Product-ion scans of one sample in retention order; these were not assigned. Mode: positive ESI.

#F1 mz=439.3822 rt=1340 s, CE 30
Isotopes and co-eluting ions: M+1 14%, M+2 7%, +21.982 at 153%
70-100%: m/z 74.5130, 260.3459, 261.0647, 298.2880

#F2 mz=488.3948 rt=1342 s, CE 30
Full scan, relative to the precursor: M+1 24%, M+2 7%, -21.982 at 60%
70-100%: m/z 54.7563, 88.1118, 252.9975, 260.2217

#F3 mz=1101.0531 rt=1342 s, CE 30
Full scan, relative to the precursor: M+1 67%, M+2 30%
70-100%: m/z 147.2899, 197.6514, 379.2839

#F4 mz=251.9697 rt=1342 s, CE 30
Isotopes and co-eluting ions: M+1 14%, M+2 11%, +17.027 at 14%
70-100%: m/z 102.1275
10-30%: m/z 60.9983, 119.1273, 245.8298

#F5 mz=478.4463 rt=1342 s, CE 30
70-100%: m/z 88.1119

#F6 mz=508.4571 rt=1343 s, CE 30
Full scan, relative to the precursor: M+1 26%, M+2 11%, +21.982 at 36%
70-100%: m/z 88.1122
30-70%: m/z 73.4579, 133.3854, 303.4915, 343.2668
10-30%: m/z 131.0244

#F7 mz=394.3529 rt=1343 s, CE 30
70-100%: m/z 55.0413, 124.0784, 195.1240, 235.8656, 391.2276

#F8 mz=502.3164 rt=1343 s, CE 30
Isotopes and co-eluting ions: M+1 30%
70-100%: m/z 88.1116
10-30%: m/z 66.2201, 79.3132, 99.7972, 100.4188, 128.5441, 161.2939, 230.6715, 472.1897

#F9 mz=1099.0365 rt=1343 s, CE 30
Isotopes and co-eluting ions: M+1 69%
70-100%: m/z 345.1207, 690.8782

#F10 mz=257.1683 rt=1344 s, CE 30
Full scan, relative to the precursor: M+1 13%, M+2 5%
70-100%: m/z 257.1676
0-10%: m/z 175.0897

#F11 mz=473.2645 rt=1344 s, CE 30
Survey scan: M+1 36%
70-100%: m/z 59.0604
30-70%: m/z 88.9384, 394.8233

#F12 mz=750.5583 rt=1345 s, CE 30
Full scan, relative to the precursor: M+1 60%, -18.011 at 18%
70-100%: m/z 88.1119

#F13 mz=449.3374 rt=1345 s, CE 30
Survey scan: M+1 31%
70-100%: m/z 59.0602
10-30%: m/z 135.0991, 214.2113, 316.9537

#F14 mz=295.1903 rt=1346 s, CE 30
70-100%: m/z 51.4075, 53.4587, 113.8151, 170.3672

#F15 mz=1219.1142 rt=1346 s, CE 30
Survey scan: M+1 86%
70-100%: m/z 144.3853, 173.9211, 195.1330, 219.6994

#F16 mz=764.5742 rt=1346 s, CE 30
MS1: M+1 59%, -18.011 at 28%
70-100%: m/z 102.1276

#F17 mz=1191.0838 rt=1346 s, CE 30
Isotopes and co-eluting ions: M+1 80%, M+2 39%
70-100%: m/z 889.7887, 917.8243
30-70%: m/z 145.8232, 267.2688, 377.4032, 651.5522
10-30%: m/z 311.2422

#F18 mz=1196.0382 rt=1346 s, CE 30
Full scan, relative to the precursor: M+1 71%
70-100%: m/z 1196.0393
0-10%: m/z 132.8942, 545.4059, 613.2473, 911.7797

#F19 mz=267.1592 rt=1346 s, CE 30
70-100%: m/z 61.0425, 66.0757, 102.1276
30-70%: m/z 77.1125, 225.9840

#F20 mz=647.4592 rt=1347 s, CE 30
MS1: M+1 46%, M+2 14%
70-100%: m/z 647.4570
10-30%: m/z 108.0541, 124.0481, 134.0381, 153.2027, 441.2953, 443.2953

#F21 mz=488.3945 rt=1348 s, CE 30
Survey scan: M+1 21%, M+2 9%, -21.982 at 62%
70-100%: m/z 67.0542, 92.4000, 137.4475, 162.3148, 164.0765, 229.6956, 334.1238

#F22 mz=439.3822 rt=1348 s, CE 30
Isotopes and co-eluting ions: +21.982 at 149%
70-100%: m/z 88.1115, 133.0865, 239.1535, 258.1208

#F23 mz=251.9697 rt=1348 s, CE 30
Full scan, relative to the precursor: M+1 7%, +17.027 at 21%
70-100%: m/z 102.1275
10-30%: m/z 72.1942, 84.7803

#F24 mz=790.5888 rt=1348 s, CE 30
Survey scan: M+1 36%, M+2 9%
70-100%: m/z 89.0596, 133.0863, 184.0749
30-70%: m/z 129.0637

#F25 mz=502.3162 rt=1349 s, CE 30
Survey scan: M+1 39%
70-100%: m/z 88.1119
10-30%: m/z 105.3839, 151.4733, 206.4431, 400.7089, 434.5605

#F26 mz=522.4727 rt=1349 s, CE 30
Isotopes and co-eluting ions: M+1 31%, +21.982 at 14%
70-100%: m/z 88.1119, 102.1277
30-70%: m/z 222.2309, 347.0298

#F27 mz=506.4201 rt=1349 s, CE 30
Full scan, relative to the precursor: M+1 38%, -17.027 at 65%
70-100%: m/z 88.1122
30-70%: m/z 60.0056, 245.7547, 311.2700

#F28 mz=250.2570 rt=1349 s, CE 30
70-100%: m/z 132.1379, 133.1416
30-70%: m/z 118.1230
10-30%: m/z 106.9372, 118.1431, 119.1252, 130.0844

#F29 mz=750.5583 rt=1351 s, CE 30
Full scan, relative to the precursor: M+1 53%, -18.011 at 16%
70-100%: m/z 88.1119

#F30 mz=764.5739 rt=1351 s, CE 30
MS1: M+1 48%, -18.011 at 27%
70-100%: m/z 102.1276

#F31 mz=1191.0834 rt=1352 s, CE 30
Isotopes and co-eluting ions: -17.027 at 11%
70-100%: m/z 129.9192, 391.7277, 695.4108, 1066.8097, 1077.1415

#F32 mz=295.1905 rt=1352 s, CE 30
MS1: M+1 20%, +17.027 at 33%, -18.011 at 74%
70-100%: m/z 56.0341, 95.8635, 132.8952, 210.8550

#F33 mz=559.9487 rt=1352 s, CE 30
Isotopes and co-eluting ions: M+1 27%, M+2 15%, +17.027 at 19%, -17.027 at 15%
70-100%: m/z 543.9072
30-70%: m/z 78.3110, 80.8274, 90.1077, 156.4760

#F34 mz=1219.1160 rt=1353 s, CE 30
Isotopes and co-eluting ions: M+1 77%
70-100%: m/z 335.0844, 377.3059, 914.7656

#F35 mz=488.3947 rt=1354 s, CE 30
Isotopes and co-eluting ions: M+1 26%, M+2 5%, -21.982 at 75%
70-100%: m/z 52.9296, 87.0441, 175.8314, 333.9710

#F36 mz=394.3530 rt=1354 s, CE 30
70-100%: m/z 191.1155, 195.1235, 236.1564, 254.0402, 334.2928

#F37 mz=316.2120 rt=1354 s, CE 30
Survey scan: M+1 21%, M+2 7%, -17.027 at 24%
70-100%: m/z 60.8886, 66.0828, 208.1149, 248.9521, 316.2136

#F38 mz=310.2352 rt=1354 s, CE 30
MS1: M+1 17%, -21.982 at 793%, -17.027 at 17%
70-100%: m/z 310.2374
30-70%: m/z 98.0865, 103.5900

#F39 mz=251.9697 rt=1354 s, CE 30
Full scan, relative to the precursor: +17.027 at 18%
70-100%: m/z 102.1278
10-30%: m/z 77.8632, 88.1121, 103.5338, 110.3402, 130.3418

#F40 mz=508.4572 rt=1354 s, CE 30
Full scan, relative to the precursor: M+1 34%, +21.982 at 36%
70-100%: m/z 88.1122
10-30%: m/z 59.0824, 255.8826, 417.1017, 460.6856, 485.8889

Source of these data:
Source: Caenorhabditis elegans
Acquired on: Thermo Orbitrap ID-X Tribrid
Study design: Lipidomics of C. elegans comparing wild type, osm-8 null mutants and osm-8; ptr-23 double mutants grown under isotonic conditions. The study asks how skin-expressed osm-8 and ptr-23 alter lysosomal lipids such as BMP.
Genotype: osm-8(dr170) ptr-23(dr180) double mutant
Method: positive mode lipidomics, C18
Time: day 1 adult
Medium: NGM plates with OP50, 51 mM NaCl
Material: whole worms (day 1 adults)
Title: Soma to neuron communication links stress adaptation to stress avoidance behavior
